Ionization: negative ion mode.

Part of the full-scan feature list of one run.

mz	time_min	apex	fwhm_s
194.906	0.21	6.7e5	28
94.981	0.27	1.5e6	6
94.981	0.65	1.6e6	20
94.981	1.09	1.5e6	8
94.981	1.20	1.6e6	6
94.981	1.30	1.5e6	6
885.557	1.43	2.8e6	11
788.552	1.46	9.6e5	12
654.306	1.47	8.2e5	12
766.547	1.48	8.8e5	53
846.595	1.53	9.5e5	53
868.579	1.53	7.8e5	33
870.594	1.53	6.6e5	38
842.564	1.53	6.5e5	36
255.233	1.56	3.5e6	17
283.265	1.56	2.6e6	17
820.577	1.56	1.7e6	53
792.546	1.56	8.0e5	39
818.561	1.56	6.7e5	38
374.246	1.62	2.0e6	17
763.568	1.68	5.9e5	48
135.030	1.76	6.4e5	6
192.049	2.06	1.4e6	38
333.092	2.06	1.4e6	39
157.124	2.11	8.5e5	48
242.177	2.13	1.2e6	30
315.197	2.13	7.7e5	37
129.092	2.18	6.2e5	35
143.108	2.18	6.1e5	47
135.030	2.28	6.9e5	67
421.080	2.31	1.5e6	21
405.086	2.31	1.1e6	20
115.077	2.46	7.4e5	35
483.117	2.49	1.2e7	39
482.121	2.49	2.8e6	39
259.031	2.64	2.4e6	27
484.120	2.64	2.2e6	40
467.086	2.69	8.6e5	31
452.094	2.69	6.3e5	37
451.091	2.77	3.9e6	40
84.009	2.77	7.4e5	34
144.030	2.79	1.4e6	34
450.095	2.79	9.4e5	40
423.096	2.92	2.9e6	23
422.100	2.92	7.5e5	23
391.070	2.92	6.4e5	47
205.036	3.00	1.8e6	35
259.046	3.00	1.8e6	17
161.046	3.00	8.1e5	24
89.025	3.12	2.0e6	6
135.030	3.15	2.3e6	8
161.010	3.15	1.9e6	5
89.025	3.20	3.4e6	35
145.015	3.20	3.0e6	5
145.015	3.30	9.0e6	8
335.080	3.30	6.5e5	15
103.004	3.32	7.9e5	12
363.075	3.34	1.1e6	18
115.004	3.35	1.4e6	42
203.020	3.38	3.6e6	24
379.070	3.38	9.3e5	27
407.065	3.38	8.2e5	21
129.020	3.53	6.4e6	45
94.981	3.53	2.0e6	165
99.009	3.53	1.5e6	68
111.009	3.55	1.3e6	86
75.009	3.78	3.8e6	6
103.004	3.80	2.9e6	8
178.051	3.85	1.6e6	9
103.004	3.88	6.4e6	4
75.009	3.90	1.2e7	4
129.020	3.90	5.7e6	19
75.009	3.93	1.2e7	6
75.009	3.98	1.4e7	4
469.102	4.00	1.2e7	43
451.091	4.00	3.2e6	45
468.105	4.00	2.6e6	44
362.079	4.00	2.1e6	43
178.051	4.00	2.0e6	25
749.145	4.00	1.2e6	21
450.094	4.00	7.8e5	45
748.148	4.00	5.9e5	19
363.075	4.02	8.5e6	43
75.009	4.03	1.6e7	6
103.004	4.03	8.9e6	9
277.021	4.03	1.2e6	31
75.009	4.10	1.7e7	6
103.004	4.10	8.9e6	7
149.046	4.15	3.0e6	9
94.981	4.20	1.7e6	6
75.009	4.23	1.3e7	4
99.009	4.23	1.4e6	4
89.025	4.25	1.3e7	9
129.019	4.25	4.7e6	6
161.009	4.25	2.2e6	13
75.009	4.30	1.1e7	7
99.009	4.33	1.6e6	9
161.009	4.35	2.9e6	6
115.004	4.35	7.9e5	16
89.025	4.37	1.8e7	6
379.016	4.37	2.2e6	22
135.030	4.37	1.6e6	31
101.025	4.37	9.3e5	7
287.041	4.37	7.9e5	33
407.065	4.39	1.4e6	27
75.009	4.40	9.3e6	6
509.079	4.40	7.0e5	37
437.075	4.44	6.9e5	82
117.019	4.45	2.3e7	39
89.025	4.45	1.9e7	7
221.031	4.45	1.6e7	39
443.069	4.45	8.2e6	39
149.046	4.45	5.7e6	31
450.058	4.45	3.6e6	35
161.009	4.45	3.1e6	18
411.043	4.45	2.1e6	31
73.030	4.45	1.0e6	43
389.018	4.45	8.4e5	31
379.070	4.45	5.9e5	36
189.004	4.47	7.8e6	30
71.014	4.47	4.0e6	22
135.030	4.47	1.8e6	22
451.055	4.50	1.5e7	35
164.072	4.50	1.4e6	24
89.025	4.52	1.7e7	7
101.025	4.52	1.6e6	15
174.099	4.55	2.4e6	24
129.020	4.60	6.3e6	24
421.044	4.60	3.7e6	41
94.981	4.60	2.2e6	33
420.048	4.60	9.7e5	38
393.049	4.60	9.2e5	54
395.048	4.65	6.0e5	51
89.025	4.70	1.2e7	10
408.084	4.70	2.0e6	60
465.051	4.72	7.6e5	54
409.081	4.77	8.0e6	61
94.981	4.87	2.2e6	6
367.053	4.87	1.1e6	39
149.046	4.99	1.6e6	11
258.062	5.02	2.0e6	36
128.036	5.02	5.9e5	87
94.981	5.10	2.1e6	45
137.105	5.15	2.3e6	32
75.009	5.15	1.8e6	62
130.088	5.17	4.8e6	57
89.025	5.42	3.5e6	17
163.025	5.52	5.9e6	26
130.023	5.62	9.4e5	45
112.988	5.65	1.3e6	12
135.030	5.67	2.1e6	42
115.004	5.67	6.1e5	15
137.105	5.70	2.3e6	24
101.025	5.72	8.7e5	18
99.009	5.75	4.1e6	16
102.020	5.75	1.4e6	9
112.988	5.77	2.3e6	4
163.025	5.80	9.0e6	18
173.010	5.82	1.1e7	10
135.030	5.82	2.5e6	10
102.020	5.82	1.8e6	6
101.025	5.82	1.0e6	6
89.025	5.85	3.5e6	18
130.023	5.85	1.6e6	13
87.009	5.85	1.3e6	9
413.058	5.89	6.0e6	25
409.044	5.89	3.1e6	13
364.053	5.89	1.4e6	24
349.059	5.89	9.5e5	19
408.048	5.89	8.8e5	3
392.037	5.89	8.5e5	28
129.020	5.92	3.2e7	40
85.030	5.92	3.4e6	39
149.046	5.92	1.4e6	34
101.025	5.92	1.3e6	9
348.030	5.92	7.8e5	25
115.004	5.92	7.2e5	10
142.999	5.94	7.2e6	15
391.034	5.94	6.9e6	32
221.031	5.94	4.8e6	30
175.025	5.94	1.7e6	54
390.037	5.94	1.5e6	33
165.041	5.94	1.4e6	37
83.014	5.97	1.2e6	22
173.010	5.99	1.6e7	25
99.009	5.99	7.2e6	30
111.009	5.99	6.0e6	37
190.036	5.99	5.6e6	34
112.988	5.99	4.4e6	15
102.020	5.99	2.4e6	10
177.041	5.99	2.0e6	113
71.014	5.99	1.2e6	46
233.031	6.01	9.1e6	39
383.048	6.01	5.8e6	28
347.027	6.01	5.5e6	25
365.037	6.01	1.9e6	23
401.058	6.01	1.9e6	30
226.997	6.01	9.3e5	31
191.020	6.02	2.9e7	40
147.030	6.02	7.8e6	39
